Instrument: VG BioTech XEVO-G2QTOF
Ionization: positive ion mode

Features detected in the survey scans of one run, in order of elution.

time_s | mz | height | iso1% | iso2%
290 | 122.027 | 6.2e2 | - | -
290 | 570.250 | 5.1e2 | - | -
290 | 645.357 | 4.8e2 | - | -
290 | 738.330 | 5.8e2 | - | -
290 | 545.239 | 8.4e2 | 34 | -
290 | 564.261 | 6.6e2 | - | -
290 | 111.020 | 5.7e2 | - | -
290 | 1081.484 | 5.1e2 | - | -
290 | 583.223 | 4.9e2 | - | -
290 | 753.336 | 5.5e2 | - | -
290 | 565.209 | 5.0e2 | 46 | -
290 | 442.303 | 1.2e3 | - | -
290 | 726.307 | 8.3e2 | 27 | -
290 | 737.344 | 5.0e2 | - | -
290 | 787.303 | 9.5e2 | 38 | -
290 | 158.961 | 6.9e2 | - | -
290 | 503.274 | 4.7e2 | - | -
291 | 309.221 | 7.0e2 | - | -
291 | 726.299 | 6.6e2 | - | -
291 | 612.307 | 5.7e2 | - | -
291 | 622.365 | 4.8e2 | - | -
291 | 737.326 | 5.6e2 | - | -
291 | 739.362 | 4.9e2 | - | -
291 | 457.297 | 5.9e2 | 29 | -
291 | 575.286 | 5.3e2 | - | -
291 | 505.289 | 5.3e2 | 27 | -
291 | 915.410 | 7.6e2 | - | -
291 | 585.344 | 6.6e2 | - | -
291 | 309.218 | 8.0e2 | - | -
291 | 301.216 | 6.0e2 | - | -
291 | 626.296 | 5.9e2 | - | -
291 | 192.147 | 1.3e3 | - | -
291 | 345.243 | 1.1e3 | - | -
291 | 788.310 | 6.8e2 | - | -
291 | 403.177 | 6.7e2 | - | -
291 | 915.445 | 5.5e2 | - | -
291 | 481.199 | 5.0e2 | - | -
291 | 328.241 | 4.6e2 | - | -
291 | 1082.514 | 9.1e2 | - | -
291 | 787.319 | 8.8e2 | - | -
291 | 137.096 | 7.8e2 | - | -
291 | 739.345 | 7.2e2 | - | -
292 | 612.315 | 5.6e2 | - | -
292 | 585.336 | 6.3e2 | 44 | -
292 | 915.425 | 1.5e3 | 48 | -
292 | 1066.504 | 1.4e3 | - | -
292 | 737.337 | 5.0e2 | - | -
292 | 505.286 | 9.3e2 | - | -
292 | 608.301 | 6.0e2 | - | -
292 | 1082.494 | 8.3e2 | - | -
292 | 120.089 | 6.0e2 | - | -
292 | 231.050 | 6.9e2 | - | -
292 | 956.398 | 6.5e2 | - | -
293 | 919.446 | 1.2e3 | - | -
293 | 941.404 | 8.6e2 | - | -
293 | 970.346 | 7.8e2 | - | -
293 | 574.280 | 6.4e2 | - | -
293 | 971.353 | 8.0e2 | 51 | -
293 | 1067.510 | 7.2e2 | - | -
293 | 955.393 | 1.3e3 | - | -
293 | 481.205 | 7.0e2 | - | -
293 | 956.411 | 5.3e2 | - | -
293 | 585.345 | 5.1e2 | 39 | -
293 | 588.265 | 1.3e3 | 38 | -
293 | 594.302 | 1.2e3 | - | -
293 | 970.338 | 7.4e2 | - | -
293 | 512.134 | 6.6e2 | - | -
294 | 588.260 | 1.1e3 | - | -
294 | 213.176 | 7.9e2 | - | -
294 | 505.281 | 8.5e2 | - | -
294 | 443.316 | 5.8e2 | - | -
294 | 563.244 | 9.3e2 | - | -
294 | 329.246 | 6.6e2 | - | -
294 | 607.287 | 4.8e2 | - | -
294 | 301.181 | 5.5e2 | - | -
295 | 505.208 | 6.1e2 | - | -
295 | 173.152 | 5.0e2 | - | -
295 | 192.147 | 4.8e2 | - | -
295 | 425.298 | 8.0e2 | - | -
295 | 467.246 | 6.9e2 | - | -
295 | 545.239 | 5.4e2 | - | -
295 | 484.283 | 6.2e2 | - | -
295 | 207.139 | 6.1e2 | - | -
295 | 311.241 | 5.6e2 | - | -
295 | 563.250 | 1.2e3 | - | -
295 | 725.309 | 8.0e2 | 33 | -
295 | 725.300 | 9.5e2 | - | -
295 | 605.364 | 5.3e2 | - | -
295 | 549.216 | 1.1e3 | - | -
295 | 547.209 | 1.1e3 | - | -
295 | 607.278 | 5.1e2 | - | -
295 | 269.191 | 7.2e2 | - | -
295 | 311.235 | 6.8e2 | - | -
295 | 329.246 | 1.1e3 | - | -
295 | 460.313 | 1.1e3 | - | -
295 | 567.230 | 9.1e2 | - | -
295 | 594.309 | 5.7e2 | - | -
296 | 299.238 | 1.5e3 | - | -
296 | 989.502 | 1.1e3 | - | -
296 | 291.208 | 9.2e2 | - | -
296 | 281.226 | 9.5e2 | - | -
296 | 487.268 | 7.8e2 | - | -
296 | 317.248 | 6.3e2 | - | -
296 | 319.226 | 4.9e2 | - | -
296 | 585.344 | 7.8e2 | - | -
296 | 421.238 | 5.3e2 | - | -
296 | 622.372 | 5.8e2 | - | -
296 | 449.233 | 5.4e2 | - | -
296 | 187.096 | 5.1e2 | - | -
296 | 547.201 | 1.5e3 | - | -
296 | 989.488 | 1.1e3 | 48 | -
296 | 157.159 | 8.0e2 | - | -
296 | 421.276 | 4.9e2 | - | -
296 | 387.269 | 6.2e2 | - | -
296 | 485.252 | 4.7e2 | - | -
296 | 271.207 | 4.7e2 | - | -
296 | 565.211 | 1.3e3 | - | -
296 | 251.179 | 1.3e3 | 20 | -
296 | 467.244 | 1.1e3 | 26 | -
296 | 567.221 | 1.0e3 | - | -
296 | 594.300 | 6.4e2 | - | -
296 | 300.241 | 4.8e2 | - | -
296 | 291.212 | 9.6e2 | - | -
296 | 469.258 | 9.4e2 | - | -
296 | 425.162 | 8.4e2 | - | -
296 | 785.431 | 5.8e2 | - | -
296 | 460.316 | 1.1e3 | - | -
296 | 989.510 | 7.2e2 | - | -
296 | 504.286 | 6.0e2 | - | -
296 | 809.431 | 4.9e2 | 42 | -
296 | 267.177 | 4.8e2 | - | -
297 | 439.201 | 1.0e3 | - | -
297 | 585.236 | 8.1e2 | - | -
297 | 311.236 | 6.3e2 | - | -
297 | 329.246 | 1.2e3 | 21 | -
297 | 339.113 | 6.2e2 | - | -
297 | 525.364 | 5.8e2 | - | -
297 | 303.231 | 5.5e2 | - | -
297 | 603.340 | 8.1e2 | - | -
297 | 1193.578 | 6.9e2 | 77 | -
297 | 551.285 | 5.3e2 | - | -
297 | 449.226 | 4.7e2 | - | -
297 | 301.216 | 6.0e2 | - | -
297 | 443.322 | 6.4e2 | - | -
297 | 637.296 | 6.4e2 | - | -
297 | 551.296 | 6.1e2 | - | -
297 | 314.142 | 9.2e2 | - | -
297 | 567.225 | 9.0e2 | 34 | -
297 | 1193.559 | 8.3e2 | - | -
297 | 817.313 | 5.0e2 | - | -
297 | 365.149 | 9.0e2 | - | -
297 | 239.178 | 5.9e2 | - | -
297 | 443.305 | 5.6e2 | - | -
297 | 439.286 | 5.3e2 | - | -
298 | 421.236 | 4.9e2 | - | -
298 | 485.260 | 4.9e2 | - | -
298 | 590.292 | 5.0e2 | - | -
298 | 365.143 | 1.4e3 | - | -
298 | 635.302 | 8.9e2 | - | -
298 | 285.222 | 7.1e2 | - | -
298 | 299.199 | 5.6e2 | - | -
298 | 423.202 | 5.2e2 | - | -
298 | 109.101 | 4.6e2 | - | -
298 | 1262.655 | 1.1e3 | 95 | -
298 | 825.407 | 5.4e2 | - | -
298 | 735.324 | 6.5e2 | 39 | -
299 | 497.180 | 1.3e3 | 25 | -
299 | 127.039 | 1.1e3 | - | -
299 | 441.204 | 6.4e2 | - | -
299 | 269.190 | 6.6e2 | - | -
299 | 790.408 | 6.2e2 | - | -
299 | 453.268 | 5.8e2 | - | -
299 | 789.416 | 9.5e2 | - | -
299 | 551.230 | 9.4e2 | - | -
299 | 346.249 | 8.4e2 | - | -
299 | 646.367 | 8.0e2 | 32 | -
299 | 590.279 | 6.4e2 | - | -
299 | 627.367 | 5.4e2 | - | -
299 | 145.050 | 5.2e2 | - | -
299 | 810.353 | 4.7e2 | - | -
299 | 576.304 | 9.6e2 | - | -
299 | 285.630 | 8.6e2 | - | -
299 | 1468.721 | 1.5e3 | - | -
299 | 187.060 | 1.4e3 | - | -
299 | 553.245 | 5.2e2 | - | -
299 | 212.173 | 1.4e3 | - | -
299 | 990.398 | 7.6e2 | - | -
299 | 125.096 | 6.3e2 | - | -
299 | 790.419 | 5.7e2 | - | -
299 | 737.339 | 5.4e2 | - | -
299 | 443.311 | 8.8e2 | - | -
299 | 122.027 | 5.8e2 | - | -
299 | 585.347 | 5.2e2 | - | -
299 | 1469.747 | 7.7e2 | - | -
299 | 991.416 | 4.7e2 | - | -
300 | 807.424 | 1.5e3 | - | -
300 | 826.449 | 7.6e2 | - | -
300 | 109.028 | 5.8e2 | - | -
300 | 1083.474 | 5.0e2 | - | -
300 | 1469.715 | 6.2e2 | - | -
